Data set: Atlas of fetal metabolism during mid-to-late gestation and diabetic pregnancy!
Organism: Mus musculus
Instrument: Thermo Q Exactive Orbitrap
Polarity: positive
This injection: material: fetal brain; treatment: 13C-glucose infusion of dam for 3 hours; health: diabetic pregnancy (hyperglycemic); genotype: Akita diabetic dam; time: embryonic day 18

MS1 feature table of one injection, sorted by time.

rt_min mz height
12.50 506.1281 2.7e4
12.50 326.0891 2.6e4
12.50 240.0497 2.4e4
12.50 621.6930 1.9e4
12.50 876.2100 1.7e4
12.50 166.0493 1.4e4
12.50 224.1278 1.4e4
12.50 439.2094 1.2e4
12.50 74.0236 1.2e4
12.50 170.1285 1.2e4
12.50 264.1586 1.1e4
12.50 114.0551 1.0e4
12.50 104.0823 1.0e4
12.50 384.2201 8.0e3
12.55 147.1340 1.6e5
12.55 212.0630 1.3e5
12.55 147.0627 9.3e4
12.55 257.1795 8.1e4
12.55 213.0939 8.0e4
12.55 212.1314 7.5e4
12.55 385.0717 5.9e4
12.55 687.1091 5.9e4
12.55 322.0959 5.1e4
12.55 102.0552 2.9e4
12.55 212.0721 2.4e4
12.55 246.1676 2.3e4
12.55 813.2086 2.1e4
12.55 212.1213 1.6e4
12.55 256.1752 1.5e4
12.55 117.1023 1.4e4
12.55 468.2424 1.0e4
12.55 198.1232 9.9e3
12.55 118.0724 9.9e3
12.55 299.3048 9.1e3
12.55 142.1225 8.2e3
12.55 422.0349 7.7e3
12.61 212.1773 1.2e5
12.61 174.1234 7.2e4
12.61 229.1540 4.6e4
12.61 212.1391 3.9e4
12.61 123.5942 3.6e4
12.61 212.1146 2.9e4
12.61 247.1776 2.8e4
12.61 254.1694 2.6e4
12.61 186.1119 9.8e3
12.61 104.0591 9.3e3
12.67 212.0597 1.1e5
12.67 177.1019 7.1e4
12.67 160.0753 6.9e4
12.67 401.0490 3.0e4
12.67 382.1993 1.9e4
12.67 246.0798 1.8e4
12.67 246.1377 1.5e4
12.67 316.1609 1.4e4
12.67 216.6312 1.3e4
12.72 366.0396 9.8e4
12.72 407.0536 2.0e4
12.72 382.0137 1.7e4
12.72 207.0505 1.6e4
12.72 267.0710 1.3e4
12.72 534.1279 1.0e4
12.72 166.0860 1.0e4
12.77 191.0763 1.3e5
12.77 388.0214 2.8e4
12.77 70.0649 2.5e4
12.77 363.0456 2.3e4
12.77 249.0665 2.0e4
12.77 175.0533 1.7e4
12.77 289.0528 1.5e4
12.77 423.0306 1.5e4
12.77 262.1430 1.3e4
12.77 464.0031 1.2e4
12.77 330.0720 1.0e4
12.77 277.1983 9.8e3
12.77 370.2324 7.9e3
12.83 231.0688 2.7e4
12.83 176.1831 2.2e4
12.83 212.0779 2.1e4
12.83 118.1203 1.1e4
12.83 187.0960 8.1e3
12.88 146.1649 7.8e4
12.88 125.0378 1.7e4
12.88 165.0702 1.1e4
12.88 218.1381 9.3e3
12.88 190.9571 8.9e3
12.88 89.0713 8.4e3
12.88 160.1329 7.9e3
12.88 183.0976 7.2e3
12.94 175.1107 2.0e5
12.94 175.1266 1.8e5
12.94 175.1459 1.5e5
12.94 158.0921 1.5e5
12.94 175.1288 8.8e4
12.94 178.1286 6.1e4
12.94 175.1494 5.8e4
12.94 175.0865 4.8e4
12.94 179.1317 1.4e4
12.94 284.1960 1.2e4
12.94 157.1081 1.2e4
12.94 95.0607 1.1e4
12.94 118.0519 1.0e4
12.94 192.1671 1.0e4
12.94 180.1015 9.7e3
12.94 167.1467 6.7e3
12.99 175.1124 1.9e5
12.99 175.1779 1.2e5
12.99 219.0823 1.1e5
12.99 175.1825 9.5e4
12.99 175.1009 6.2e4
12.99 219.1081 5.1e4
12.99 238.1142 4.8e4
12.99 175.1311 4.2e4
12.99 349.2296 4.0e4
12.99 175.1378 3.8e4
12.99 97.9916 3.6e4
12.99 130.0974 3.1e4
12.99 257.1522 2.9e4
12.99 237.0805 2.9e4
12.99 371.2113 2.6e4
12.99 166.0641 2.6e4
12.99 254.0917 2.5e4
12.99 295.0770 2.4e4
12.99 213.0741 2.1e4
12.99 165.0672 2.0e4
12.99 253.0957 1.9e4
12.99 317.0587 1.9e4
12.99 218.9838 1.6e4
12.99 195.0646 1.3e4
12.99 277.0724 1.2e4
12.99 618.0722 1.2e4
12.99 201.1591 8.6e3
12.99 200.1832 8.6e3
12.99 213.0640 8.4e3
12.99 621.8190 7.7e3
12.99 229.1990 7.4e3
12.99 205.1180 7.2e3
12.99 134.0808 7.2e3
13.05 175.0960 1.1e5
13.05 123.0403 1.0e5
13.05 255.0968 8.5e4
13.05 175.1085 7.8e4
13.05 175.1035 7.1e4
13.05 175.1343 6.7e4
13.05 175.1520 4.4e4
13.05 212.1171 2.0e4
13.05 275.0902 1.8e4
13.05 259.0748 1.7e4
13.05 391.0514 1.4e4
13.05 408.1871 1.2e4
13.05 235.0976 9.5e3
13.05 87.0788 8.8e3
13.05 187.1074 8.5e3
13.05 200.1641 7.9e3
13.05 392.2864 7.7e3
13.05 415.2102 7.2e3
13.05 185.1168 7.1e3
13.05 184.1331 6.8e3
13.05 570.9969 6.0e3
13.11 291.0677 1.3e4
13.11 189.1133 1.3e4
13.11 421.3206 8.7e3
13.16 203.0062 2.3e4
13.16 336.9141 9.1e3
13.16 145.0969 9.1e3
13.16 169.0856 8.6e3
13.16 73.0654 7.8e3
13.16 176.9613 7.6e3
13.16 157.0798 6.4e3
13.16 225.1225 6.2e3
13.22 164.0665 1.7e5
13.22 180.0440 4.0e4
13.22 220.9246 2.1e4
13.22 223.9538 1.2e4
13.22 244.9323 9.4e3
13.22 140.0210 7.9e3
13.22 177.0543 7.4e3
13.28 137.9836 3.2e4
13.28 217.9495 1.3e4
13.28 201.9725 1.2e4
13.28 396.9131 1.1e4
13.28 318.9376 8.7e3
13.28 162.1122 7.2e3
13.28 92.0709 6.8e3
13.28 140.9588 6.3e3
13.28 220.1323 5.6e3
13.33 400.8864 1.2e4
13.33 146.1173 7.2e3
13.33 153.0906 7.2e3
13.33 180.9037 6.9e3
13.33 340.0278 5.1e3
13.39 175.0604 1.3e4
13.39 391.9595 9.9e3
13.39 178.9858 8.8e3
13.39 239.9317 7.0e3
13.39 246.2423 5.4e3
13.39 306.1802 5.1e3
13.44 212.0122 7.9e4
13.44 451.1182 7.0e4
13.44 473.1004 2.8e4
13.44 164.0081 9.2e3
13.44 313.9824 9.0e3
13.44 320.2170 7.5e3
13.44 167.1063 6.8e3
13.44 218.9357 4.9e3
13.50 142.9478 6.0e4
13.50 189.0643 2.1e4
13.50 189.1432 1.8e4
13.50 211.1164 1.8e4
13.50 274.0562 1.7e4
13.50 189.1418 1.4e4
13.50 400.2223 1.2e4
13.50 322.9093 1.1e4
13.50 189.1481 1.0e4
13.50 189.1229 8.6e3
13.50 152.0703 5.2e3
13.50 213.1324 4.4e3
13.56 190.1314 3.7e4
13.56 144.1128 2.0e4
13.56 242.9988 9.3e3
13.56 399.1433 9.2e3
13.56 136.9460 5.6e3
13.61 189.1066 2.7e4
13.61 189.1273 1.9e4
13.61 189.2053 1.7e4
13.61 189.1599 1.2e4
13.61 198.9429 6.7e3
13.61 170.0924 6.0e3
13.61 232.1174 5.3e3
13.61 142.0516 4.9e3
13.67 212.1305 5.8e4
13.67 158.9216 8.3e3
13.67 218.1860 5.3e3
13.67 226.1071 5.0e3
13.67 142.1224 4.8e3
13.73 118.0906 5.4e3
13.79 118.0524 9.8e3
13.79 173.1166 6.6e3
13.84 274.9585 8.0e4
13.84 262.8874 7.0e4
13.84 212.1748 6.9e4
13.84 279.9139 3.9e4
13.84 284.8693 3.7e4
13.84 325.8955 1.1e4
13.84 366.9096 7.8e3
13.84 300.8430 7.7e3
13.84 469.0195 7.3e3
13.84 360.9052 6.2e3
13.84 320.9271 6.0e3
13.84 117.1023 5.6e3
13.90 261.1202 3.8e4
13.90 306.8511 1.3e4
13.90 240.1702 6.8e3
13.90 278.8612 6.4e3
13.90 710.3627 6.3e3
13.90 382.1992 5.6e3
13.90 344.9277 5.3e3
13.90 490.8915 4.9e3
13.90 331.0013 4.7e3
13.90 172.1692 4.4e3
13.90 143.0700 4.0e3
13.96 212.0615 6.0e4
13.96 212.0692 9.7e3
13.96 104.0593 8.3e3
13.96 171.0883 6.8e3
13.96 170.1285 4.7e3
14.02 274.9305 5.7e3
14.02 316.1606 5.1e3
14.02 118.0906 4.5e3
14.02 166.0496 4.2e3
14.02 236.1122 4.2e3
14.08 262.1231 4.9e3
14.14 342.2010 7.4e3
14.14 213.1229 5.2e3
14.14 245.1489 4.0e3
14.14 167.1468 4.0e3
14.20 364.8353 2.8e4
14.20 257.1485 2.0e4
14.25 337.8980 1.3e5
14.25 354.9245 1.0e5
14.25 212.1785 4.9e4
14.25 212.0150 4.8e4
14.25 359.8798 3.3e4
14.25 342.8534 3.2e4
14.25 212.0649 1.8e4
14.25 400.8949 1.1e4
14.25 386.8169 9.6e3
14.25 405.8493 7.3e3
14.25 227.1383 4.5e3
14.31 270.1803 8.2e3
14.31 168.0435 4.3e3
14.31 223.9795 4.2e3
14.31 135.0803 3.6e3
14.43 104.0433 6.8e3
14.43 312.9992 5.5e3
14.43 274.1753 5.4e3
14.43 169.0856 4.6e3
14.43 191.1274 4.4e3
14.43 340.0279 4.3e3
14.43 179.0102 4.2e3
14.49 100.0396 4.5e3
14.49 185.1534 4.2e3
14.49 206.1389 4.0e3
14.49 186.9116 3.7e3
14.55 212.1742 6.0e4
14.55 163.0325 1.9e4
14.55 203.0523 1.2e4
14.55 277.0941 9.4e3
14.55 290.9046 5.1e3
14.55 137.9801 5.1e3
14.55 122.9698 4.8e3
14.55 83.0608 4.3e3
14.55 299.2572 4.0e3
14.61 239.9635 7.8e3
14.61 252.0481 5.5e3
14.61 261.9453 4.7e3
14.61 268.1898 4.4e3
14.61 218.9356 4.3e3
14.61 118.0906 4.2e3
14.67 122.0063 3.8e4
14.67 212.0523 2.0e4
14.67 212.1364 1.8e4
14.67 124.0038 6.5e3
14.73 439.8471 6.2e3
14.73 245.0194 4.3e3
14.79 212.0570 2.3e4
14.79 434.8908 2.1e4
14.79 497.8864 8.6e3
14.79 417.8642 8.5e3
14.79 104.0825 6.6e3
14.79 385.1456 3.6e3
14.84 212.0091 1.8e4
14.84 251.0538 5.4e3
14.84 161.0918 4.3e3
14.91 103.1232 8.7e3
14.91 167.1468 4.1e3
14.96 330.0721 4.4e3
15.02 193.0944 6.3e4
15.02 212.1295 5.6e4
15.02 400.8847 7.7e3
15.02 210.1852 4.4e3
15.02 394.1881 4.3e3
15.02 81.0452 4.1e3
15.08 352.9200 4.6e3
15.08 421.3206 4.3e3
15.08 138.0660 4.1e3
15.20 262.1234 5.5e3
15.20 213.1230 4.7e3
15.20 218.9356 4.4e3
15.20 384.2198 4.2e3
15.20 121.9730 3.9e3
15.26 206.1387 3.9e3
15.31 209.0685 4.0e4
15.31 432.8858 9.1e3
15.31 221.0736 4.5e3
15.31 415.2098 4.3e3
15.31 279.0924 4.2e3
15.38 290.0338 1.1e4
15.38 118.0820 5.1e3
15.38 280.2625 4.9e3
15.38 200.2007 4.6e3
15.38 187.9446 4.6e3
15.38 134.0446 4.5e3
15.38 100.0396 4.4e3
15.38 204.1594 4.0e3
15.43 212.1744 6.0e4
15.43 335.1566 6.3e3
15.43 427.9308 4.9e3
15.43 226.1794 4.6e3
15.49 355.9443 4.5e3
15.49 117.0911 4.3e3
15.49 419.8913 4.3e3
15.49 88.0582 4.2e3
15.49 245.1488 3.8e3
15.55 212.1179 1.1e4
15.55 454.8680 7.4e3
15.55 621.1922 5.5e3
15.55 190.1435 5.1e3
15.55 271.2260 4.8e3
15.55 103.0868 4.5e3
15.55 152.0703 4.2e3
15.61 189.1228 5.0e3
15.61 196.1174 4.0e3
15.61 198.0163 3.8e3
15.61 143.0700 3.8e3
15.67 169.0856 4.7e3
15.67 122.9698 4.0e3
15.73 118.0906 4.5e3
15.73 445.0539 4.3e3
15.73 127.0752 4.2e3
15.73 128.0818 4.0e3
15.73 215.0157 3.9e3
15.78 156.9902 6.4e3
15.78 178.9026 3.6e3
15.84 212.1768 6.4e4
15.84 212.0596 4.1e4
15.84 104.0990 7.2e3
15.84 187.1073 4.7e3
15.84 84.0448 4.4e3
15.90 212.0739 1.3e4
15.90 100.0245 4.9e3
